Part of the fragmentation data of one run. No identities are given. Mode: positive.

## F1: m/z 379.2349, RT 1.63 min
 Peak m/z  Relative
===================
  196.945        61
  214.949       100
  214.969        25
  230.897         5
  257.003        38
  258.952        21
  258.966        25
  296.172        12
  318.990        43

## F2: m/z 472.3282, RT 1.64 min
 Peak m/z  Relative
===================
  121.061         3
  133.078         1
  165.091         2
  277.215         1
  315.183        31
  427.293        12
  427.341         4
  455.333         2
  455.356         1
  472.327       100

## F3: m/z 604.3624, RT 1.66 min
 Peak m/z  Relative
===================
  100.111         5
  101.117         2
  102.127        35
  177.110         5
  305.247         7
  519.251         8
  542.086         2
  543.379         4
  587.413        18
  587.433        11
  604.362       100

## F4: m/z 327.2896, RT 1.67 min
 Peak m/z  Relative
===================
   77.037         5
   80.974        19
   98.984       100
  146.910         6
  146.922         4
  152.062        16
  153.074        10
  168.059         9
  174.993        67
  229.104        11
  233.037        11
  251.001        65
  251.035        27
  310.173         3
  327.291        35

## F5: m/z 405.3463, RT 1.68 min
 Peak m/z  Relative
===================
  123.119         9
  256.967         4
  266.219        10
  284.968        12
  332.261        30
  405.344       100

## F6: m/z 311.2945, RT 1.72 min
 Peak m/z  Relative
===================
   59.064        20
  127.086        54
  135.052        31
  151.145        26
  161.084        20
  161.096        12
  184.112         7
  191.158        29
  195.172        44
  210.158        15
  238.116        25
  252.172        67
  269.176        26
  283.179        18
  294.145        18
  294.175        36
  294.204        18
  294.212       100

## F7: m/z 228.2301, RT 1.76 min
 Peak m/z  Relative
===================
   85.043        11
   95.088         9
  137.102         4
  186.995        16
  228.229       100

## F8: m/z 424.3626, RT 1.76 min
 Peak m/z  Relative
===================
   57.073         3
   88.112         2
   89.062         9
  133.086        10
  155.008         5
  155.016         6
  177.117         4
  239.149        32
  253.260         2
  257.255         3
  364.122         3
  407.258        36
  407.334       100
  424.367        81

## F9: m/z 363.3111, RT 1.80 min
 Peak m/z  Relative
===================
  169.116        13
  198.971        39
  198.985        14
  214.998        24
  220.136        11
  241.034        34
  241.980        12
  242.948        33
  242.984        81
  251.047       100
  259.031        12
  279.113        36
  280.212        12
  303.028        13
  321.150        18
  321.196        13
  346.186        14
  363.307       100

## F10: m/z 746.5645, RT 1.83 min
 Peak m/z  Relative
===================
   89.063         1
  100.112         1
  133.084         2
  177.109         1
  177.116         1
  221.134         1
  230.247         1
  271.258         1
  295.121         1
  315.281         2
  547.318         1
  643.199         1
  645.245         1
  729.529        12
  746.560       100

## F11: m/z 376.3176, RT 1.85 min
 Peak m/z  Relative
===================
   88.108         3
   88.117         1
   98.990         1
  100.113         1
  123.119         2
  255.964         6
  256.964        13
  256.976         2
  257.964         2
  293.159         4
  293.174         4
  316.168         5
  316.186         6
  339.761         1
  376.318       100

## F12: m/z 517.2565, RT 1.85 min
 Peak m/z  Relative
===================
  119.089        71
  133.063         3
  374.938        16
  397.162        17
  458.305        24
  517.260       100

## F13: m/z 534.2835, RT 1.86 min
 Peak m/z  Relative
===================
   91.054         5
  104.107         3
  105.070         2
  119.089        41
  263.126        12
  307.115         7
  383.191         4
  397.154         6
  397.172        12
  397.197         4
  397.207        12
  474.272        15
  475.266        29
  475.284        19
  517.244        50
  517.265       100
  534.289        39

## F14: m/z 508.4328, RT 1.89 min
 Peak m/z  Relative
===================
  100.114        16
  167.998         2
  184.080         3
  265.259         3
  367.284       100
  379.166        11
  435.225         6
  448.287        13
  491.287        22
  508.429        13

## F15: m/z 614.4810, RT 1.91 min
 Peak m/z  Relative
===================
   89.060         2
  104.110         3
  133.087         3
  177.112         2
  271.261         2
  315.291         2
  415.253         3
  451.218        19
  473.265        37
  496.153         2
  511.230         4
  532.337        81
  554.319         6
  555.163         6
  597.456        12
  614.483       100

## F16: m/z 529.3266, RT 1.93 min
 Peak m/z  Relative
===================
   86.099         2
  104.108         6
  138.968         2
  162.944         2
  192.959         2
  240.098         3
  309.214         1
  316.945         2
  327.294         4
  357.175         2
  433.199         1
  445.206         4
  489.217         1
  492.266         6
  492.342        17
  499.790         8
  527.642         2
  529.330       100

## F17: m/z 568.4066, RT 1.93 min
 Peak m/z  Relative
===================
  104.108         2
  184.073        12
  492.345         6
  510.356       100
  568.410        14

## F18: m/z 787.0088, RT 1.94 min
 Peak m/z  Relative
===================
  104.107         2
  473.264        31
  474.271         2
  532.336       100
  533.340         6
  787.005        26

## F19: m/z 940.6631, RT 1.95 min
 Peak m/z  Relative
===================
  473.264        11
  532.338       100
  940.662        38

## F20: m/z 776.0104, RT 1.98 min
 Peak m/z  Relative
===================
  104.109         5
  184.074         6
  473.258        17
  474.274         2
  492.348         7
  510.357        66
  511.363         7
  532.337       100
  533.338         8
  616.179         5
  617.176        12
  716.304         2
  776.015        53

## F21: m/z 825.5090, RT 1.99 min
 Peak m/z  Relative
===================
  104.108        21
  184.070         2
  473.261        37
  474.262         6
  510.355       100
  532.336        92
  533.337        25
  533.361         3
  647.193         3
  647.220         5
  765.232         3
  765.454         7
  765.956         9
  794.989        10
  795.020        12
  795.497        70
  825.503        92

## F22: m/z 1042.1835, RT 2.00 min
 Peak m/z  Relative
===================
  104.107         3
  473.262        35
  474.266         3
  524.372         2
  532.335       100
  533.339        16
 1042.184        37

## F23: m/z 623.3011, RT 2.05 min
 Peak m/z  Relative
===================
  104.108         7
  430.166         1
  448.168         4
  485.367         1
  492.349         8
  507.248        16
  510.356         9
  563.274        19
  623.295       100

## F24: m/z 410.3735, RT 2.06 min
 Peak m/z  Relative
===================
   59.063        22
   83.084         1
   88.119         3
  100.113         5
  101.109         2
  102.129         2
  111.120         2
  123.082         2
  132.144         6
  262.982         2
  323.183         3
  323.217         9
  349.990         2
  375.248         7
  392.217         2
  393.291         7
  410.375       100

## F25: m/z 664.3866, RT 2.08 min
 Peak m/z  Relative
===================
  105.072         4
  119.049         2
  219.173         4
  253.119         2
  259.171         5
  265.102         3
  295.119         7
  471.238         3
  517.219        11
  527.289         4
  527.314         2
  527.341         2
  535.238        20
  573.286         3
  591.307         2
  647.357       100
  664.383        92

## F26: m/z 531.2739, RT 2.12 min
 Peak m/z  Relative
===================
  119.087        25
  133.064         3
  199.110         2
  235.143         3
  237.159         1
  240.101         3
  243.108         3
  263.126         3
  263.139         3
  307.101         2
  397.206         5
  411.189         6
  531.270       100

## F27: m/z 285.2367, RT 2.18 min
 Peak m/z  Relative
===================
   89.116         5
  142.087         5
  201.127        35
  225.223         8
  240.154        16
  268.151        31
  285.235       100

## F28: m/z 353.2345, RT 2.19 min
 Peak m/z  Relative
===================
   59.060         2
  270.099         7
  293.171        21
  295.195       100
  353.231        59

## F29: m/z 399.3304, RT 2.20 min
 Peak m/z  Relative
===================
   57.073         5
   59.063         4
  100.104         3
  101.013         3
  199.070         7
  277.201         3
  279.219       100
  299.158        10
  339.231        14
  339.241         4
  339.279        27

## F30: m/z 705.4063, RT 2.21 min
 Peak m/z  Relative
===================
   59.065         5
  450.136         8
  617.178        27
  645.346         7
  645.384         2
  705.400       100

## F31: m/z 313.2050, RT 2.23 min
 Peak m/z  Relative
===================
   91.057        38
  149.024        57
  239.095         6
  295.197       100
  313.206        17

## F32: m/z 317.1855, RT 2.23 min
 Peak m/z  Relative
===================
   98.985        12
  136.930        29
  159.037         5
  196.918        54
  196.976        17
  255.233        52
  256.967        53
  257.011        20
  299.184        14
  317.187       100

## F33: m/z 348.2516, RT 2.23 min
 Peak m/z  Relative
===================
   98.985        10
  100.989         1
  174.996         6
  176.991         7
  252.997        10
  254.998         3
  265.166         1
  276.895         1
  330.980         3
  331.005        25
  348.253       100

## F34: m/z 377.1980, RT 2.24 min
 Peak m/z  Relative
===================
   80.948         2
   98.977         3
  256.966        32
  304.894         5
  377.195       100

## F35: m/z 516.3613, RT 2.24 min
 Peak m/z  Relative
===================
  161.016        10
  277.217        20
  295.187         7
  359.193        15
  359.214        39
  396.280        32
  404.913        33
  412.174        32
  456.154        26
  457.298       100

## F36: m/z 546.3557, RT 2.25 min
 Peak m/z  Relative
===================
  295.191        82
  341.302        26
  445.116        30
  486.160        21
  487.265        32
  487.285       100

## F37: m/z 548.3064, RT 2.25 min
 Peak m/z  Relative
===================
  119.085        34
  133.065         6
  263.128        12
  279.121         3
  313.225         9
  397.211        25
  411.170        10
  531.274       100
  531.300        21
  548.306        71

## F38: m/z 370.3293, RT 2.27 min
 Peak m/z  Relative
===================
   73.029         4
   88.076         9
   88.114        28
  100.110         5
  106.082         5
  131.033         5
  133.104        24
  163.092        15
  165.100         6
  297.152         8
  310.168       100
  325.152        31
  325.188        12
  333.788         4
  335.218        13
  353.258         9
  353.309        22
  370.333         4

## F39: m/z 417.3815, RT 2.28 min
 Peak m/z  Relative
===================
   88.117         3
   89.114         4
  295.200        12
  297.195        16
  298.284         5
  301.204         5
  335.123         1
  357.223         1
  400.237        11
  417.384       100

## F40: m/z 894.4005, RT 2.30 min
 Peak m/z  Relative
===================
  521.152         9
  594.168        75
  616.167        16
  638.154       100
  638.190        18
  656.170        10
  894.408        98

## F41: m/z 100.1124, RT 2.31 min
 Peak m/z  Relative
===================
   53.044         6
   55.058        89
   58.065         2
   58.071         4
   83.088        92
  100.114       100

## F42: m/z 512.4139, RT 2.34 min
 Peak m/z  Relative
===================
   89.062         6
  102.124         1
  133.087        16
  177.110         2
  184.074        21
  186.081         2
  327.207        30
  495.395        12
  512.418       100

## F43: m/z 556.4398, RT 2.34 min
 Peak m/z  Relative
===================
   88.112         2
   89.058         3
  133.085         4
  177.112         4
  201.115         5
  221.137         2
  311.296         3
  356.073         2
  371.227        17
  452.169        10
  494.201         1
  539.401         2
  556.446       100

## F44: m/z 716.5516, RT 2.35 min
 Peak m/z  Relative
===================
   89.061         1
  133.084         4
  177.111         3
  285.278         2
  329.306         1
  503.304         1
  617.180        16
  656.127         1
  699.500         3
  699.528        18
  699.563         3
  716.548       100

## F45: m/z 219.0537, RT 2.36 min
 Peak m/z  Relative
===================
   54.988         6
   71.949         3
   98.976       100
  158.998        26
  159.033        37

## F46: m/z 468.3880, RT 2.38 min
 Peak m/z  Relative
===================
   89.065         2
  283.174       100
  381.234        20
  451.364        17

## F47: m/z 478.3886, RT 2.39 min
 Peak m/z  Relative
===================
   88.113        39
  418.193        21
  478.394       100

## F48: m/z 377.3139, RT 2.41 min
 Peak m/z  Relative
===================
   98.979         3
  196.917         5
  256.964       100
  317.024        14
  336.178         4
  377.319        10

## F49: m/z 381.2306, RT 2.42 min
 Peak m/z  Relative
===================
  154.930         2
  172.941        11
  260.950         4
  260.961         3
  276.990         2
  321.209       100
  381.230        20

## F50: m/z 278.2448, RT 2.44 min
 Peak m/z  Relative
===================
   54.991         5
   54.995         3
   98.975        60
  100.112        11
  157.027         3
  158.015       100
  218.026        24
  218.077        10

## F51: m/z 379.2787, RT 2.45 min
 Peak m/z  Relative
===================
  154.930         6
  172.941         7
  196.942        19
  212.984         3
  214.953       100
  254.138         5
  256.965        21
  257.012        16
  258.871         5
  258.943         3
  258.970        46
  275.022         5
  319.004        21
  319.140         3
  319.182         6
  321.218         7
  337.222         4
  379.283        73

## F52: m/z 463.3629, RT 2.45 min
 Peak m/z  Relative
===================
   59.063         3
   88.111        12
  321.214         5
  342.008         5
  380.193         3
  403.213       100
  403.244         5
  427.368         5
  446.123        19
  463.363        87

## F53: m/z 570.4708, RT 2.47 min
 Peak m/z  Relative
===================
   57.075         1
   88.114         1
  215.124        13
  215.142         2
  311.293        16
  445.020         2
  485.250         2
  526.208         2
  535.152         2
  553.411         1
  570.472       100

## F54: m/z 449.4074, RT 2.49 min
 Peak m/z  Relative
===================
   59.060        17
   59.066        64
  364.186        56
  376.325       100

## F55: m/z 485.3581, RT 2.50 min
 Peak m/z  Relative
===================
  425.070         4
  485.359       100

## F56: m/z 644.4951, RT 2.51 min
 Peak m/z  Relative
===================
   89.060         1
  119.088         1
  133.087         5
  177.111         2
  459.274        10
  459.289         7
  540.214         1
  557.174        13
  599.228         3
  644.490       100

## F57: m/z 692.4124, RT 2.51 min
 Peak m/z  Relative
===================
  119.087        11
  133.063         4
  219.182         2
  259.177         3
  295.117         7
  407.242         7
  523.289         2
  541.314         3
  545.252         8
  563.245         6
  563.268        11
  563.296         4
  619.335         4
  632.142         3
  632.175        18
  675.389       100
  692.414        67

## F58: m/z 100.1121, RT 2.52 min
 Peak m/z  Relative
===================
   55.057       100
   83.088        48
  100.114        67

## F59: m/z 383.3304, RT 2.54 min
 Peak m/z  Relative
===================
   81.071         6
   88.109         5
  112.922         2
  130.936         9
  157.104         6
  170.965         5
  172.944         3
  172.980         6
  202.090         5
  234.980         8
  262.953         6
  271.151        10
  278.979         8
  301.143         4
  322.974        11
  323.233        18
  338.995        12
  383.332       100

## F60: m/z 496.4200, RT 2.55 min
 Peak m/z  Relative
===================
   57.073         2
   71.087         3
   89.062        11
  239.141         3
  283.170         8
  285.283         9
  479.389        50
  496.417       100

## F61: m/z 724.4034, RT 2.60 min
 Peak m/z  Relative
===================
   88.112        19
  664.214         9
  680.170         6
  724.405       100

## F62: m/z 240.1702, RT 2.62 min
 Peak m/z  Relative
===================
   73.031        39
   73.043         5
   73.053         7
   84.082        18
   85.041        39
   85.052         5
   89.067        16
  127.088        98
  133.089        19
  138.062         5
  139.086         5
  180.973         8
  195.123       100
  198.089        14
  205.109         8
  223.117        81
  240.167        27

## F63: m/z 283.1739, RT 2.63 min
 Peak m/z  Relative
===================
   58.077         8
  102.969        90
  114.095         6
  114.961        40
  156.070        20
  162.988        67
  163.028       100
  171.024        30
  181.079        29
  200.112        15
  223.036        24
  223.046        16
  223.087        73
  223.107        16
  248.239        57
  265.257        36
  265.270        27
  266.250        53

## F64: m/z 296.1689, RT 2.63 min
 Peak m/z  Relative
===================
   73.030        23
   84.086        18
  103.046        16
  149.022        48
  166.013        40
  184.022         5
  195.031        22
  205.088        11
  213.087        17
  240.099        24
  279.151       100
  279.185        26

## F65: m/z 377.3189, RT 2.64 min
 Peak m/z  Relative
===================
   98.977         4
  256.964       100
  256.999         3
  294.148         2
  317.024         6
  362.188         7
  377.316        15

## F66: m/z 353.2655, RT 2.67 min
 Peak m/z  Relative
===================
   59.065         2
   98.975         1
  127.087         1
  128.954         3
  168.005         2
  198.126         3
  210.086         2
  232.919         3
  266.181         6
  292.930         3
  292.970         2
  308.292         1
  353.267       100

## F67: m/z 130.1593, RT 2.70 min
 Peak m/z  Relative
===================
   74.097         5
   88.114        19
  130.161       100

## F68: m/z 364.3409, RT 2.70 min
 Peak m/z  Relative
===================
   88.116        17
   89.057        17
  151.099        36
  281.151        41
  322.192        17
  347.234        17
  347.314       100

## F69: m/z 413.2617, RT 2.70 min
 Peak m/z  Relative
===================
  101.109         7
  324.327        16
  413.265       100

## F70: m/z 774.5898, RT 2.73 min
 Peak m/z  Relative
===================
  133.089         1
  615.168        11
  633.467        10
  757.563        17
  774.585       100

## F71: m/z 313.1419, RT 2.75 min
 Peak m/z  Relative
===================
   65.039         6
   73.034         5
   91.055        62
  102.128         4
  121.028        18
  149.023       100
  183.100        13
  184.105        16
  205.085        65
  296.238        13
  313.144        77

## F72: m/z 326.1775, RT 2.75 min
 Peak m/z  Relative
===================
   73.032        12
   87.043         4
   88.113        23
   89.057         2
  118.941         2
  127.089         5
  195.121         3
  211.091         3
  266.050         4
  268.126         4
  281.119         8
  309.223        20
  309.231         8
  326.182       100

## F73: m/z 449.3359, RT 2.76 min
 Peak m/z  Relative
===================
   59.062       100
   59.070        32
  178.951        33
  284.959        28
  328.990        60
  414.305        51

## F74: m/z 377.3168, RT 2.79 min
 Peak m/z  Relative
===================
   98.976         8
  154.933         4
  256.965       100
  316.981         5
  317.017         7
  317.034         3
  347.170         8
  362.188        51
  377.313        12

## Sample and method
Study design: Study of how chronic exercise training and an acute exercise session affect metabolic risk factors and adipose tissue in overweight adults. Adipose tissue was sampled before and one hour after a 1 h exercise session. Pooled plasma, lipid standards and experiment pools serve as controls.
Sample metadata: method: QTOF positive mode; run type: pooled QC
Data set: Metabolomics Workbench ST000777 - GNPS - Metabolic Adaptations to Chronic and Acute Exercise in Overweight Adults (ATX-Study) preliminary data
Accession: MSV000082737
